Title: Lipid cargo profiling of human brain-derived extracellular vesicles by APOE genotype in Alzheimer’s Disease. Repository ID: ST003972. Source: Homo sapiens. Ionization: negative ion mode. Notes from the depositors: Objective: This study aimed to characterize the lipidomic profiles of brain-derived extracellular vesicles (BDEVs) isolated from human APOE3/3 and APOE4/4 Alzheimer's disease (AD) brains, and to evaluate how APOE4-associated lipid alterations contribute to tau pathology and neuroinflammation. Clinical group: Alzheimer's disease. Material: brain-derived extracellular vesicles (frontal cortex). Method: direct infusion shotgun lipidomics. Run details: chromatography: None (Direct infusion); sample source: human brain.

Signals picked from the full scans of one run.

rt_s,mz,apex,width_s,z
209,763.553,2.0e5,7,-
209,913.582,2.0e5,6,1
209,931.519,2.0e5,6,1
209,802.561,1.8e5,6,1
209,747.498,1.8e5,6,1
211,814.561,4.9e5,5,-
211,713.494,2.9e5,5,2
211,699.497,2.2e5,5,-
211,724.989,1.8e5,5,2
226,701.513,6.2e5,5,1
226,817.580,3.9e5,8,1
226,861.550,3.3e5,3,-
226,673.264,3.0e5,6,-
226,824.546,2.8e5,5,1
226,908.642,2.4e5,3,-
226,866.592,2.2e5,6,-
226,699.497,2.1e5,6,-
226,802.560,2.0e5,5,1
226,727.509,2.0e5,5,-
226,913.582,1.9e5,9,-
226,724.487,1.9e5,4,-
229,838.561,8.7e5,3,1
229,787.533,8.1e5,3,-
229,816.577,6.9e5,3,-
229,810.529,6.4e5,3,-
229,883.535,4.2e5,3,1
229,893.623,4.0e5,3,1
229,858.523,3.9e5,2,-
229,812.545,3.4e5,3,-
229,725.494,3.2e5,3,2
229,702.517,2.9e5,2,-
229,848.545,2.8e5,3,-
229,784.550,2.7e5,3,1
229,815.565,2.4e5,3,-
229,749.534,2.4e5,3,-
229,808.549,2.4e5,3,-
229,673.481,2.3e5,3,1
229,777.566,2.2e5,3,-
229,699.497,2.1e5,2,-
229,921.654,2.1e5,3,-
229,846.549,2.1e5,3,1
229,800.545,2.0e5,3,-
229,713.494,2.0e5,3,1
229,727.004,1.9e5,3,-
229,693.471,1.8e5,3,-
229,797.566,2.5e5,3,-
229,712.487,2.2e5,3,-
233,837.549,3.2e5,5,-
233,724.487,2.2e5,4,-
233,813.549,1.9e5,5,-
237,888.563,1.9e5,4,-
